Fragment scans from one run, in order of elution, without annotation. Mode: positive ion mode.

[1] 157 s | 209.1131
{"mz": [97.0707, 121.0978, 145.9436, 151.0796, 161.9630, 162.1303, 165.0220, 166.0950, 167.0609, 168.9519, 170.9706, 172.0758, 175.0782, 177.0722, 186.9654, 197.0421, 197.1182, 209.1138], "h": [95, 85, 115, 84, 97, 80, 92, 94, 124, 80, 95, 95, 90, 77, 134, 87, 90, 999]}

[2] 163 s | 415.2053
{"mz": [166.8629, 188.9118, 197.0457, 219.0994, 223.1026, 227.0830, 237.1115, 238.1131, 248.1240, 258.9011, 281.0760, 282.9845, 291.1144, 300.9629, 367.0699, 368.6694, 379.1644, 413.2502], "h": [79, 100, 90, 999, 81, 79, 109, 95, 86, 81, 81, 79, 102, 106, 120, 84, 100, 84]}

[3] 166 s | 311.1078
{"mz": [203.1392, 207.0992, 229.9561, 230.7505, 239.0662, 240.0856, 249.1154, 251.0942, 251.2011, 262.1035, 267.1200, 268.1238, 282.8603, 292.2290, 293.1032, 295.1132, 309.1954, 311.1100], "h": [41, 50, 37, 40, 54, 38, 36, 74, 37, 36, 152, 38, 41, 44, 118, 47, 57, 999]}

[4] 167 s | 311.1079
{"mz": [155.1046, 161.0981, 184.0847, 197.1152, 203.1427, 207.1060, 210.1129, 235.0981, 249.1451, 251.0866, 267.1201, 270.9390, 273.9575, 274.0267, 293.1028, 294.0969, 309.1293, 311.1108], "h": [74, 85, 71, 66, 89, 79, 77, 84, 71, 94, 299, 91, 68, 72, 173, 83, 113, 999]}

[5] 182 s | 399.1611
{"mz": [137.0941, 145.0601, 147.1145, 185.1365, 187.0915, 189.0595, 193.0955, 210.0776, 243.0988, 247.0590, 263.9274, 289.1378, 316.8427, 331.8753, 350.9009, 396.9950, 397.1936, 399.1625], "h": [69, 69, 70, 67, 77, 69, 90, 73, 73, 73, 76, 83, 85, 75, 76, 70, 135, 999]}

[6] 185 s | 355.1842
{"mz": [87.0225, 143.0509, 144.9473, 158.0381, 177.0905, 183.1189, 186.0420, 198.0076, 211.1032, 267.0697, 275.1464, 279.1535, 289.0834, 309.1243, 311.9266, 318.2256, 353.2305, 355.1870], "h": [100, 104, 96, 104, 96, 178, 96, 98, 102, 108, 145, 135, 104, 104, 100, 123, 102, 999]}

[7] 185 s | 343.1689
{"mz": [137.0319, 150.0718, 172.1278, 195.1029, 197.1141, 202.1290, 212.0933, 263.1187, 265.1057, 281.9805, 283.9257, 285.1866, 291.9874, 324.2148, 340.3293, 341.1622, 341.2137, 343.1727], "h": [92, 106, 105, 105, 227, 106, 94, 209, 359, 113, 92, 117, 106, 96, 94, 108, 119, 999]}

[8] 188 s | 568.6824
{"mz": [174.0344, 185.1286, 202.8913, 272.1322, 354.8627, 435.7737, 437.7748, 441.7196, 449.1588, 461.7728, 462.7631, 463.7746, 465.7641, 542.6948, 550.6787, 552.6757, 554.6741, 568.6841], "h": [288, 217, 229, 233, 284, 304, 407, 237, 276, 296, 261, 999, 395, 344, 434, 865, 936, 758]}

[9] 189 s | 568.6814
{"mz": [137.0917, 289.1400, 356.4400, 433.7768, 435.7730, 458.3454, 461.7704, 463.7719, 465.7749, 524.6750, 526.6785, 542.6870, 544.6887, 550.6782, 552.6760, 553.6818, 554.6700, 568.6850], "h": [205, 208, 187, 285, 426, 175, 389, 653, 313, 196, 199, 929, 619, 297, 938, 254, 965, 999]}

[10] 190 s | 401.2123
{"mz": [109.1002, 159.1334, 205.1311, 213.0713, 285.1303, 313.1793, 321.1593, 322.1825, 331.1793, 358.2024, 367.2195, 369.9081, 383.1818, 383.2111, 383.2357, 399.1626, 399.3206, 401.2158], "h": [48, 44, 27, 38, 33, 31, 32, 25, 25, 28, 46, 26, 46, 36, 27, 126, 26, 999]}

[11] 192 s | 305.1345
{"mz": [96.9980, 109.0996, 126.8592, 133.0759, 139.0711, 151.0535, 151.1146, 165.1317, 181.1253, 191.0760, 208.9858, 215.0951, 218.1327, 225.1770, 245.1114, 247.1467, 287.1640, 305.1355], "h": [24, 22, 25, 23, 32, 28, 25, 22, 25, 23, 25, 22, 24, 24, 36, 22, 32, 999]}

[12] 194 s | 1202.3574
{"mz": [309.0223, 325.1539, 546.6143, 570.6837, 572.6909, 576.6758, 608.6851, 610.3926, 610.6743, 611.6788, 612.6706, 613.6799, 614.6741, 615.6672, 616.6705, 628.6885, 630.6935, 632.6868], "h": [50, 44, 50, 67, 118, 63, 62, 44, 656, 97, 999, 139, 712, 50, 240, 70, 82, 80]}

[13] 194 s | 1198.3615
{"mz": [304.1122, 377.0965, 536.2452, 556.6505, 570.6992, 572.6816, 574.6849, 608.6761, 610.6766, 611.6881, 612.6729, 613.6750, 614.6746, 615.6725, 616.6803, 632.6828, 741.4422, 1030.8137], "h": [74, 74, 78, 77, 147, 155, 158, 196, 706, 125, 999, 158, 432, 95, 78, 131, 83, 84]}

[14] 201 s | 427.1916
{"mz": [109.1045, 195.0647, 212.0960, 213.0702, 237.1099, 243.1418, 289.1440, 315.2393, 323.1455, 328.1686, 339.9031, 371.1642, 393.0701, 397.4006, 407.8963, 425.1894, 425.2285, 427.1947], "h": [122, 79, 71, 87, 76, 70, 91, 71, 122, 72, 70, 69, 71, 69, 80, 170, 153, 999]}

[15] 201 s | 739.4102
{"mz": [137.0939, 143.0913, 163.0359, 173.0899, 204.1400, 226.0997, 305.1090, 315.1898, 370.1718, 380.1872, 381.2031, 382.2029, 383.2117, 384.1490, 387.1835, 415.8636, 632.7462, 669.3785], "h": [78, 71, 73, 68, 68, 71, 67, 73, 93, 73, 999, 283, 172, 74, 79, 73, 68, 110]}

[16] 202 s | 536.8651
{"mz": [184.9615, 186.9537, 242.0941, 281.1021, 282.8534, 311.9265, 329.1539, 335.9241, 355.1970, 363.9143, 370.0496, 378.9036, 385.9997, 480.8401, 490.8259, 491.8277, 522.7695, 536.8690], "h": [190, 158, 106, 98, 100, 114, 104, 100, 100, 156, 116, 202, 100, 114, 322, 156, 98, 999]}

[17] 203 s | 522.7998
{"mz": [137.0637, 242.1220, 290.9577, 304.9149, 367.8552, 387.8580, 445.7561, 464.7780, 474.7652, 475.7628, 476.7641, 477.7537, 478.7597, 490.3134, 520.2435, 520.7986, 521.2569, 522.8018], "h": [110, 151, 116, 108, 118, 156, 110, 120, 433, 156, 728, 162, 224, 122, 120, 659, 116, 999]}

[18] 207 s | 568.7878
{"mz": [163.1071, 278.8601, 280.8617, 281.0941, 282.8590, 295.1127, 299.1095, 344.8676, 395.8385, 520.7477, 521.7539, 522.7477, 523.7363, 524.7552, 552.6874, 554.6801, 566.7933, 568.7893], "h": [152, 130, 251, 277, 138, 183, 154, 134, 226, 203, 167, 915, 119, 364, 142, 119, 483, 999]}

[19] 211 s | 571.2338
{"mz": [195.0624, 209.0784, 213.0743, 281.0971, 295.1171, 299.1115, 381.1524, 410.8352, 412.8355, 467.1858, 471.1784, 522.7483, 523.7574, 524.7495, 525.7475, 567.7930, 568.7919, 571.2367], "h": [76, 33, 23, 60, 79, 32, 55, 32, 21, 26, 20, 225, 79, 132, 28, 39, 479, 999]}

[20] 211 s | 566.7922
{"mz": [175.0858, 225.1910, 281.1007, 295.1151, 323.8564, 381.1535, 395.8431, 410.8399, 478.7476, 512.7678, 518.1904, 520.7523, 521.7542, 522.7501, 523.7552, 524.7457, 533.2450, 566.7935], "h": [75, 73, 255, 128, 75, 105, 76, 142, 94, 76, 75, 513, 342, 999, 231, 403, 76, 682]}

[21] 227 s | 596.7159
{"mz": [108.0498, 185.0739, 384.9756, 419.9527, 425.0953, 501.4641, 517.0762, 526.6758, 550.6746, 550.7732, 551.6752, 552.6733, 553.6780, 554.6721, 554.7440, 555.6786, 576.8922, 596.7126], "h": [103, 75, 72, 74, 96, 78, 77, 124, 177, 78, 97, 999, 258, 973, 116, 77, 93, 369]}

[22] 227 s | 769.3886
{"mz": [78.9474, 109.1054, 122.1050, 133.1034, 179.1037, 259.1439, 265.9192, 281.1920, 286.1532, 339.0230, 355.1882, 429.1593, 437.1918, 437.7250, 438.1959, 439.1994, 440.2262, 560.8663], "h": [46, 36, 36, 53, 42, 39, 41, 40, 36, 46, 154, 45, 999, 42, 332, 69, 66, 36]}

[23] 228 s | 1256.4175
{"mz": [396.2332, 552.6699, 572.6881, 574.6821, 599.7495, 601.7246, 602.6922, 636.7098, 637.7235, 638.7055, 639.7068, 640.7061, 641.7026, 642.7053, 643.7128, 644.7036, 645.7087, 657.7252], "h": [50, 54, 60, 69, 53, 63, 81, 141, 59, 844, 152, 999, 207, 362, 67, 207, 48, 73]}

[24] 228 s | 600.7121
{"mz": [171.1187, 419.7658, 421.7536, 502.6743, 513.2412, 523.2408, 528.6751, 551.6752, 552.6753, 553.6763, 554.6717, 555.6785, 556.6697, 557.6760, 558.6680, 598.7172, 598.9929, 600.7166], "h": [23, 24, 32, 23, 23, 24, 45, 38, 409, 48, 645, 152, 485, 106, 86, 814, 23, 999]}

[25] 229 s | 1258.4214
{"mz": [238.9149, 401.2371, 554.9807, 574.6854, 600.7036, 602.7068, 636.7062, 638.7063, 639.7092, 640.7064, 641.7101, 642.7045, 643.6995, 644.7019, 658.7267, 663.9728, 675.0243, 678.6748], "h": [78, 67, 82, 171, 102, 175, 99, 697, 155, 999, 157, 757, 101, 411, 120, 69, 88, 83]}

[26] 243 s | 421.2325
{"mz": [153.0881, 222.1250, 307.1604, 322.1999, 333.0141, 338.8947, 340.0168, 340.1562, 365.8686, 367.3777, 380.9365, 381.8694, 387.9922, 393.2042, 412.1540, 418.2643, 419.2147, 421.2345], "h": [54, 55, 60, 72, 55, 67, 63, 62, 58, 69, 64, 56, 56, 79, 59, 74, 72, 999]}

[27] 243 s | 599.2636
{"mz": [109.1041, 195.0642, 208.1521, 213.0689, 281.0968, 323.1383, 359.1575, 367.1407, 385.1462, 409.1840, 428.4050, 433.2011, 495.2239, 550.6830, 554.6697, 556.6507, 564.1562, 599.2667], "h": [101, 130, 83, 156, 160, 109, 85, 99, 106, 133, 102, 86, 101, 111, 107, 88, 88, 999]}

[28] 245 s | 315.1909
{"mz": [117.0687, 187.1456, 188.1079, 211.0596, 243.1356, 248.9718, 256.1780, 264.0562, 270.1159, 279.1265, 297.1799, 298.1802, 303.1829, 304.1783, 313.1359, 313.1792, 313.2036, 315.1919], "h": [34, 52, 36, 38, 35, 39, 45, 40, 39, 41, 221, 62, 37, 36, 36, 77, 39, 999]}

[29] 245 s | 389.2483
{"mz": [140.0553, 145.1005, 159.0478, 168.0369, 171.0639, 185.1072, 219.0684, 240.8815, 270.9343, 302.8711, 309.2324, 315.1808, 334.1155, 343.8517, 347.1451, 355.1817, 383.1696, 389.2503], "h": [37, 40, 41, 47, 42, 43, 37, 38, 47, 37, 48, 37, 41, 43, 47, 38, 46, 999]}

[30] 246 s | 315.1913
{"mz": [106.0707, 107.0919, 129.0858, 131.8822, 169.1119, 202.9558, 208.9885, 219.0860, 235.1304, 247.9539, 270.1997, 274.0884, 292.0719, 297.1827, 298.1867, 299.2049, 302.9472, 315.1925], "h": [32, 40, 31, 31, 28, 28, 28, 28, 29, 29, 28, 29, 29, 106, 45, 78, 31, 999]}

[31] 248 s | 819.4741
{"mz": [104.0307, 229.0390, 251.9091, 301.1173, 321.1753, 351.0637, 393.8358, 417.2689, 419.1657, 421.2326, 422.2354, 423.2245, 424.2296, 487.9797, 500.1854, 592.6975, 682.4072, 701.7378], "h": [61, 54, 56, 67, 61, 52, 52, 60, 57, 999, 305, 125, 62, 59, 54, 57, 55, 73]}

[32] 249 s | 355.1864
{"mz": [103.0757, 140.1434, 155.1092, 175.1347, 212.1587, 213.0188, 279.2730, 295.1636, 297.1449, 299.1694, 308.8896, 327.9956, 338.1858, 339.2137, 342.3709, 342.8414, 353.2629, 355.1875], "h": [14, 14, 14, 13, 26, 13, 14, 20, 45, 13, 13, 14, 13, 13, 25, 15, 38, 999]}

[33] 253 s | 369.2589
{"mz": [98.0337, 113.0226, 178.9997, 191.7807, 211.0566, 212.8908, 226.1587, 242.1588, 251.1208, 281.1718, 292.9253, 295.1876, 296.1895, 338.1731, 351.2491, 367.2015, 367.2701, 369.2608], "h": [60, 126, 66, 75, 66, 59, 138, 58, 69, 78, 72, 674, 95, 59, 158, 94, 60, 999]}

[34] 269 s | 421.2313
{"mz": [95.8918, 135.0837, 148.0526, 149.0982, 247.9263, 313.8879, 331.9877, 334.8260, 341.2068, 346.2778, 351.0440, 351.1801, 366.8637, 395.6518, 398.4358, 419.2188, 419.2786, 421.2363], "h": [73, 97, 103, 77, 79, 87, 74, 79, 122, 87, 87, 100, 74, 93, 81, 126, 205, 999]}

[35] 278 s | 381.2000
{"mz": [146.1047, 175.8956, 206.1845, 261.1122, 276.9964, 279.2236, 281.1845, 306.2130, 309.9076, 313.1725, 315.1552, 326.3870, 330.3832, 341.2012, 356.0570, 359.0527, 362.0307, 381.2048], "h": [63, 63, 74, 72, 77, 65, 102, 70, 73, 67, 65, 76, 73, 65, 66, 73, 69, 999]}

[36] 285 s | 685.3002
{"mz": [195.0629, 213.0725, 237.1112, 281.0994, 282.1043, 299.1124, 323.1460, 324.1468, 367.1364, 368.1412, 385.1477, 409.1825, 453.1721, 471.1855, 495.2175, 496.2156, 643.2697, 685.3046], "h": [63, 22, 49, 153, 36, 59, 99, 32, 118, 33, 70, 60, 26, 51, 62, 33, 32, 999]}

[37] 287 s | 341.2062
{"mz": [134.1064, 159.0579, 173.0926, 181.1003, 191.1007, 235.1611, 242.0785, 266.0036, 266.2471, 281.1877, 284.3213, 293.1854, 297.1966, 301.9885, 323.1934, 330.0064, 339.1849, 341.2081], "h": [74, 75, 62, 59, 62, 60, 68, 74, 64, 62, 81, 57, 69, 62, 245, 60, 94, 999]}

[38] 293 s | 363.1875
{"mz": [107.0904, 119.0871, 123.0840, 169.0221, 203.1752, 207.0605, 218.2601, 247.9301, 263.1494, 279.9031, 301.9241, 303.3680, 322.0085, 329.1696, 329.2064, 345.1938, 361.2546, 363.1901], "h": [95, 84, 93, 88, 88, 84, 116, 103, 112, 102, 89, 86, 89, 89, 91, 98, 109, 999]}

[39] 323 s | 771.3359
{"mz": [195.0605, 213.0724, 281.1022, 299.1083, 367.1368, 385.1424, 409.1817, 410.1902, 453.1722, 454.1706, 471.1812, 495.2186, 557.2180, 558.2188, 581.2543, 582.2612, 667.2935, 771.3412], "h": [41, 45, 101, 83, 48, 68, 85, 37, 50, 37, 62, 139, 50, 37, 72, 45, 74, 999]}

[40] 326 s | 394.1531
{"mz": [91.0526, 133.0398, 167.0416, 203.0281, 229.0363, 244.0778, 256.1570, 287.0960, 321.1151, 327.1781, 330.1137, 331.1176, 355.0020, 364.0326, 366.1479, 373.1332, 391.2397, 394.1562], "h": [63, 66, 120, 87, 153, 93, 68, 182, 68, 75, 275, 68, 66, 66, 66, 265, 87, 999]}

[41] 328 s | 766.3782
{"mz": [155.0713, 213.0800, 237.1092, 281.1004, 299.1080, 323.1494, 367.1375, 385.1466, 409.1852, 410.1933, 431.2000, 453.1743, 471.1854, 495.2256, 539.2166, 557.2190, 581.2566, 667.2942], "h": [203, 206, 329, 999, 279, 364, 678, 464, 738, 211, 244, 504, 369, 720, 326, 562, 432, 244]}

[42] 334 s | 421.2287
{"mz": [193.1507, 206.1530, 210.1357, 221.0539, 230.1161, 288.9184, 313.1618, 321.2438, 335.1829, 341.2055, 343.2234, 345.7224, 359.4109, 372.7041, 382.4148, 402.4384, 419.2743, 421.2307], "h": [78, 89, 81, 102, 83, 99, 92, 121, 78, 99, 172, 95, 80, 104, 86, 86, 157, 999]}

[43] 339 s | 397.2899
{"mz": [98.0348, 158.0509, 251.2123, 254.1846, 283.1848, 295.1832, 299.1657, 304.0265, 321.2368, 326.9988, 335.1178, 349.8391, 363.0467, 379.2796, 380.2860, 381.1475, 394.2793, 397.2934], "h": [106, 66, 70, 180, 96, 83, 122, 66, 136, 63, 63, 62, 68, 156, 90, 61, 61, 999]}

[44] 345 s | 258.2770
{"mz": [66.0227, 97.9926, 105.0669, 133.1014, 137.0965, 150.0794, 154.0035, 170.0143, 171.1607, 189.1653, 195.1032, 205.1257, 208.1785, 217.9040, 235.0884, 256.2633, 256.3006, 258.2798], "h": [33, 38, 33, 32, 33, 40, 35, 61, 36, 61, 33, 38, 33, 39, 40, 38, 119, 999]}

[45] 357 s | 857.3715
{"mz": [213.0759, 281.0997, 323.1444, 385.1459, 409.1841, 453.1699, 471.1856, 472.1877, 495.2161, 539.2061, 557.2244, 581.2576, 643.2566, 667.2866, 729.2931, 753.3250, 815.3144, 857.3782], "h": [36, 96, 74, 53, 36, 80, 59, 34, 87, 37, 84, 56, 54, 36, 33, 34, 34, 999]}

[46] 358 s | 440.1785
{"mz": [142.0399, 167.0503, 229.0309, 231.1322, 244.0740, 281.1014, 287.0962, 299.1131, 321.1197, 330.1171, 342.1301, 343.2174, 359.1865, 385.1436, 390.1806, 437.1741, 437.6766, 438.1764], "h": [96, 72, 88, 72, 107, 78, 113, 203, 76, 115, 94, 79, 82, 142, 87, 999, 373, 186]}

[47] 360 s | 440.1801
{"mz": [124.9888, 167.0475, 229.0410, 247.0439, 278.0868, 299.1174, 315.0691, 321.1089, 342.1330, 367.1309, 385.1508, 401.1101, 416.6571, 437.1746, 437.6774, 438.1739, 438.6789, 440.1835], "h": [78, 132, 94, 78, 105, 104, 91, 101, 101, 83, 90, 72, 80, 999, 710, 412, 144, 576]}

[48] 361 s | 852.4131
{"mz": [195.0592, 237.1102, 281.0984, 299.1078, 323.1432, 367.1376, 368.1426, 385.1467, 409.1825, 453.1720, 471.1810, 495.2209, 539.2120, 557.2145, 581.2583, 643.2581, 667.2917, 753.3276], "h": [296, 398, 776, 443, 284, 516, 288, 467, 934, 999, 544, 808, 467, 910, 557, 853, 816, 426]}

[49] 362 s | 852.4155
{"mz": [155.0752, 236.8408, 237.1196, 239.0759, 281.0981, 324.1372, 367.1379, 385.1438, 409.1835, 453.1787, 495.2221, 557.2262, 581.2578, 667.3000, 729.2930, 740.7418, 753.3429, 772.2222], "h": [341, 288, 329, 300, 717, 317, 835, 717, 999, 529, 670, 623, 341, 546, 329, 329, 529, 317]}

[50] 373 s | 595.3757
{"mz": [142.0602, 155.0672, 175.1519, 195.1447, 237.0054, 274.8737, 277.1719, 316.8966, 331.1721, 381.2830, 391.0254, 418.1566, 418.9629, 509.2455, 544.3934, 579.0606, 592.3984, 595.3799], "h": [30, 25, 26, 25, 24, 31, 24, 28, 36, 25, 25, 26, 26, 31, 27, 26, 27, 999]}

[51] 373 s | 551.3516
{"mz": [171.0564, 199.1156, 243.1267, 264.0599, 274.1581, 287.1444, 297.0186, 297.2314, 321.8683, 374.8975, 425.2191, 441.9658, 458.3284, 465.2449, 467.2900, 475.1576, 528.0555, 551.3557], "h": [56, 56, 89, 63, 65, 131, 56, 56, 69, 56, 90, 67, 71, 123, 57, 69, 56, 999]}

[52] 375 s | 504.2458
{"mz": [155.0697, 221.1238, 262.8936, 273.0190, 324.1934, 326.1386, 344.6905, 355.1859, 372.1662, 384.8940, 433.1886, 437.9455, 447.6914, 449.3986, 458.8951, 487.3565, 502.2405, 504.2420], "h": [276, 394, 289, 296, 296, 342, 315, 276, 375, 322, 276, 289, 289, 375, 276, 302, 329, 999]}

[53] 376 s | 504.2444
{"mz": [139.0398, 171.0649, 189.0923, 265.1121, 299.1629, 328.8040, 334.8587, 367.2182, 389.8613, 398.4238, 421.2218, 431.7491, 443.1927, 448.0411, 450.3950, 457.1148, 457.3021, 504.2483], "h": [204, 457, 214, 229, 204, 249, 234, 219, 259, 229, 214, 209, 224, 219, 209, 209, 224, 999]}

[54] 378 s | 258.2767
{"mz": [107.0859, 109.0993, 131.0860, 158.9226, 175.9931, 181.9251, 188.9800, 199.0706, 200.9198, 201.1625, 237.1096, 238.9489, 240.2630, 241.2805, 247.1465, 250.9344, 256.2933, 258.2756], "h": [98, 105, 109, 124, 126, 129, 92, 120, 94, 98, 96, 111, 105, 124, 107, 107, 109, 999]}

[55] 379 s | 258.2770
{"mz": [62.9367, 74.9342, 125.0945, 133.0645, 176.9369, 187.1458, 188.1218, 189.1660, 190.9138, 192.9377, 198.9301, 208.1006, 214.1155, 218.0800, 234.9629, 253.9479, 256.2590, 258.2786], "h": [64, 60, 61, 70, 66, 74, 77, 58, 63, 78, 56, 64, 99, 80, 102, 66, 69, 999]}

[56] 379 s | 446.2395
{"mz": [141.8608, 177.0031, 194.1005, 247.0807, 248.0515, 289.1273, 294.1190, 299.1730, 331.1430, 333.0980, 349.8943, 364.9103, 365.1484, 380.8282, 385.0423, 419.1826, 423.1401, 446.2428], "h": [54, 45, 47, 51, 46, 44, 47, 57, 52, 56, 47, 52, 45, 49, 44, 45, 51, 999]}

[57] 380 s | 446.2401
{"mz": [151.1124, 174.0605, 239.1737, 278.0973, 280.0823, 285.0976, 287.1006, 310.1052, 366.9591, 370.8928, 380.8286, 394.1489, 412.1226, 423.1533, 431.2408, 444.1846, 444.6779, 446.2432], "h": [13, 13, 13, 14, 15, 13, 13, 14, 13, 13, 12, 12, 12, 13, 15, 26, 19, 999]}

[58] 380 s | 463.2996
{"mz": [150.1378, 241.1168, 242.8692, 274.8672, 292.0522, 297.8735, 311.9726, 313.7116, 340.0909, 377.1841, 382.9406, 388.9356, 402.0314, 427.5084, 429.9522, 453.5560, 456.8257, 463.3043], "h": [49, 58, 51, 50, 50, 49, 49, 57, 54, 51, 57, 50, 51, 66, 54, 59, 48, 999]}

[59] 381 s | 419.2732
{"mz": [78.0816, 108.0521, 173.0379, 193.9178, 239.1614, 287.7586, 290.1506, 309.1281, 313.2148, 319.1675, 331.2230, 334.6622, 340.9724, 353.1935, 355.1899, 362.1254, 417.2542, 419.2747], "h": [78, 65, 68, 72, 58, 56, 58, 58, 72, 58, 68, 73, 56, 57, 70, 61, 58, 999]}

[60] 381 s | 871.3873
{"mz": [281.0955, 281.1859, 295.1100, 367.1334, 381.1505, 409.1848, 446.2210, 471.1722, 485.1944, 495.2163, 509.2367, 571.2408, 573.2527, 595.2679, 681.3040, 743.3220, 767.3269, 871.3946], "h": [181, 93, 91, 94, 169, 109, 85, 90, 165, 84, 111, 165, 90, 180, 103, 94, 102, 999]}

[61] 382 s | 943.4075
{"mz": [333.0697, 367.0528, 385.0589, 409.0865, 453.0662, 471.0687, 495.1069, 539.0876, 557.1000, 558.0923, 581.1222, 582.1384, 643.0993, 667.1437, 729.1256, 753.1661, 815.1558, 941.7302], "h": [365, 954, 480, 400, 410, 535, 540, 370, 489, 280, 999, 750, 340, 395, 350, 565, 300, 535]}

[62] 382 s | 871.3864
{"mz": [281.0352, 299.0324, 337.0787, 381.0601, 409.0876, 410.0963, 467.0864, 485.0922, 509.1218, 539.0960, 557.0931, 571.0991, 595.1251, 643.1052, 657.1304, 681.1469, 767.1777, 768.1714], "h": [604, 426, 357, 473, 410, 489, 999, 368, 526, 373, 405, 489, 578, 389, 394, 678, 573, 420]}

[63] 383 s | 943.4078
{"mz": [280.9706, 366.9692, 384.9713, 408.9956, 452.9672, 470.9662, 494.9936, 538.9642, 556.9636, 580.9905, 581.9885, 624.9719, 642.9629, 666.9890, 667.9911, 728.9606, 752.9832, 838.9814], "h": [808, 999, 711, 803, 560, 694, 988, 470, 671, 841, 465, 397, 602, 704, 725, 732, 763, 548]}

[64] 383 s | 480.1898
{"mz": [114.9690, 148.9695, 150.9335, 159.9581, 166.9675, 175.9710, 191.9722, 200.9750, 228.9318, 264.9362, 266.7596, 298.9777, 314.9257, 341.9734, 372.9722, 384.9720, 406.9752, 427.9775], "h": [621, 495, 554, 445, 495, 520, 907, 479, 596, 604, 512, 999, 823, 495, 445, 974, 445, 722]}

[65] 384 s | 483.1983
{"mz": [108.0255, 132.9736, 154.9966, 166.9675, 234.9658, 243.9691, 277.8975, 280.9659, 300.8082, 314.9290, 329.9615, 332.9304, 366.9697, 384.9793, 427.9826, 479.9755, 480.4783, 480.9753], "h": [142, 152, 189, 201, 263, 142, 160, 351, 147, 663, 140, 177, 312, 204, 160, 999, 535, 236]}

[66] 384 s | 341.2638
{"mz": [95.0413, 130.0237, 155.0709, 175.0273, 193.0351, 223.9824, 224.8141, 229.0225, 259.0518, 266.9644, 270.9686, 278.9699, 296.2562, 297.0925, 302.9483, 307.0803, 339.0355, 339.0816], "h": [753, 753, 753, 639, 687, 786, 851, 687, 753, 639, 687, 687, 639, 606, 999, 737, 687, 851]}

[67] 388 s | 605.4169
{"mz": [132.9841, 202.0385, 257.2094, 270.9609, 285.1914, 327.2286, 331.2212, 341.2478, 353.9791, 366.8940, 457.0763, 507.0289, 546.3640, 546.7827, 563.0467, 602.1068, 603.0937, 603.2038], "h": [754, 789, 789, 859, 789, 771, 806, 894, 771, 999, 771, 789, 929, 876, 771, 806, 754, 806]}

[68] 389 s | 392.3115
{"mz": [107.9009, 109.8886, 154.1341, 162.0262, 225.1549, 269.9167, 281.1188, 287.1644, 303.1866, 313.3060, 328.1111, 351.1499, 354.9982, 362.0113, 363.9756, 373.1381, 373.2303, 392.3134], "h": [57, 58, 58, 62, 62, 70, 62, 60, 62, 65, 61, 102, 58, 58, 65, 71, 57, 999]}

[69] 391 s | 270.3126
{"mz": [48.0364, 107.0838, 124.0061, 141.1293, 188.9198, 189.0210, 193.0871, 210.0519, 212.1746, 233.9512, 254.2812, 270.3134], "h": [40, 50, 38, 40, 42, 52, 45, 42, 41, 52, 37, 999]}

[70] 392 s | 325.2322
{"mz": [168.0939, 181.1233, 181.9868, 187.1050, 212.9668, 247.1368, 275.7158, 285.2789, 286.0627, 286.3111, 287.3062, 291.8718, 300.1999, 307.2734, 310.3188, 319.7009, 323.2536, 325.2342], "h": [75, 61, 58, 70, 63, 55, 57, 61, 73, 170, 54, 54, 77, 57, 57, 54, 90, 999]}

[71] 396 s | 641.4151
{"mz": [135.1183, 143.0799, 157.1091, 159.1148, 171.1139, 183.1140, 203.1389, 205.1231, 207.1348, 221.1556, 261.1656, 315.2087, 323.1993, 370.2375, 549.3519, 550.3639, 639.4081, 641.4213], "h": [91, 62, 51, 72, 85, 69, 46, 59, 55, 111, 55, 48, 58, 53, 181, 72, 194, 999]}

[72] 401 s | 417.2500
{"mz": [180.8101, 218.9481, 237.1404, 238.2973, 245.0516, 258.7921, 280.8723, 289.8252, 307.1611, 319.1213, 342.1200, 358.9886, 361.1489, 375.8426, 382.0453, 389.2614, 390.2585, 417.2510], "h": [98, 104, 100, 119, 106, 100, 94, 114, 96, 102, 96, 106, 110, 98, 98, 219, 100, 999]}

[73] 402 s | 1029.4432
{"mz": [110.1058, 219.1338, 281.0943, 289.1480, 335.2057, 355.2756, 367.1386, 409.1934, 453.1707, 471.1797, 539.2170, 667.2820, 817.3398, 839.3582, 901.3812, 925.3902, 958.4058, 1029.4512], "h": [93, 95, 276, 91, 91, 178, 190, 88, 102, 140, 183, 126, 100, 111, 111, 154, 99, 999]}

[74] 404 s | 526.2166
{"mz": [133.0349, 167.0455, 210.0753, 229.0432, 244.0720, 258.2802, 281.0941, 281.8306, 315.0689, 367.1321, 385.1432, 409.1814, 416.1530, 456.0479, 523.2117, 523.7139, 524.2086, 526.2203], "h": [43, 46, 56, 42, 92, 43, 96, 54, 75, 145, 53, 54, 43, 46, 201, 301, 64, 999]}

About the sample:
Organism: Cyanobacteria
MS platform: maXis
Preparation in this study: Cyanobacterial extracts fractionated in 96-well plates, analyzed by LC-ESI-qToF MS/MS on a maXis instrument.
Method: LC-ESI-qToF MS/MS, maXis
Study: Cyanobacteria
